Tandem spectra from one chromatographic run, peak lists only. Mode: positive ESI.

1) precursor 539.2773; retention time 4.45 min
(148.001) 10000; (377.240) 1497; (395.253) 3413; (413.261) 3997; (484.244) 7085; (485.247) 1790; (502.257) 3533; (503.259) 1127; (520.265) 2537; (521.265) 1162

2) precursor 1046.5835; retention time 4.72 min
(183.148) 559; (1043.610) 501; (1046.577) 10000

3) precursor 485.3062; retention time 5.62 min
(482.273) 1075; (483.290) 3125; (485.306) 10000

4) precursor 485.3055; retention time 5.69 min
(483.290) 1277; (485.305) 10000

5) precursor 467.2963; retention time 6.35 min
(95.087) 526; (419.170) 553; (465.283) 3210; (467.296) 10000

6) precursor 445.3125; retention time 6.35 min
(111.042) 376; (419.176) 1205; (443.238) 859; (445.312) 10000

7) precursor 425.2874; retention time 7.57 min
(221.035) 279; (281.133) 221; (311.294) 1033; (331.205) 242; (357.224) 351; (365.193) 606; (422.782) 206; (423.310) 496; (425.287) 10000

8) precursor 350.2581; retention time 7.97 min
(112.026) 1270; (131.001) 2435; (149.011) 3401; (167.021) 1519; (223.046) 1912; (295.195) 1643; (313.205) 4402; (313.274) 1310; (331.214) 10000; (332.219) 1947

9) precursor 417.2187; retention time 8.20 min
(325.216) 10000; (326.218) 2527; (327.222) 255

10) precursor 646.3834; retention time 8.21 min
(161.059) 2086; (175.111) 611; (177.090) 559; (217.122) 10000; (218.125) 1733; (261.148) 5298; (262.151) 891; (325.216) 9365; (326.219) 2205; (367.227) 594

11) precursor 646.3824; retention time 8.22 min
(161.059) 2408; (175.111) 733; (177.090) 434; (217.122) 9326; (218.125) 1329; (261.148) 5298; (262.151) 901; (325.216) 10000; (326.219) 2134; (367.227) 589

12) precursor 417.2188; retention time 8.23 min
(98.972) 347; (171.136) 515; (325.216) 10000; (326.219) 1882; (327.224) 430; (414.400) 272; (415.215) 272

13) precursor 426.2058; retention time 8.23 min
(175.110) 303; (325.216) 10000; (326.220) 2659; (338.094) 1025; (339.097) 595; (340.103) 511; (341.100) 352; (342.091) 436; (358.067) 312

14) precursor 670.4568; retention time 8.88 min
(670.458) 10000

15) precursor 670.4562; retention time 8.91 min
(175.133) 432; (389.249) 437; (670.456) 10000

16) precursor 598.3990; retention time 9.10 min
(144.079) 417; (596.431) 569; (598.400) 10000

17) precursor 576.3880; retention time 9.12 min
(403.203) 766; (459.266) 734; (537.311) 2490; (538.313) 586; (573.450) 496; (576.388) 10000

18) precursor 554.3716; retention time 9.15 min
(550.632) 1086; (551.415) 387; (551.633) 10000; (552.335) 520; (552.636) 2102; (554.372) 2900

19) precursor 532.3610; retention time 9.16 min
(365.104) 417; (408.786) 333; (532.360) 10000

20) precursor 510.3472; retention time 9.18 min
(508.409) 546; (510.346) 10000

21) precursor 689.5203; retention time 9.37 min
(689.217) 837; (689.518) 10000; (689.620) 251

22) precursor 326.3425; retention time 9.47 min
(88.076) 677; (115.960) 576; (148.962) 591; (228.892) 653; (233.900) 1220; (243.883) 634; (251.909) 538; (256.887) 745; (261.891) 692; (326.343) 10000

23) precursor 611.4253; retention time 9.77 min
(611.424) 10000

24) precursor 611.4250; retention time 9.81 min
(611.426) 10000

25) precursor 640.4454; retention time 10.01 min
(173.151) 338; (640.447) 10000

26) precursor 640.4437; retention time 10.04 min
(640.446) 10000

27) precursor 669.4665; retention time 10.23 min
(173.152) 565; (669.466) 10000

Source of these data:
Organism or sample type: Mus musculus
Mass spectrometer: impact
Study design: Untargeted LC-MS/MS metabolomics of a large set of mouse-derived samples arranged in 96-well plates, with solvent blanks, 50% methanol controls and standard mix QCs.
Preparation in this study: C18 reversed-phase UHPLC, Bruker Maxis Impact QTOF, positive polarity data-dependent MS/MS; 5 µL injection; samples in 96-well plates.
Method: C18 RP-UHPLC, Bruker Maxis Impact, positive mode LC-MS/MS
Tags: GNPS, Metabolomics, mus musculus
MassIVE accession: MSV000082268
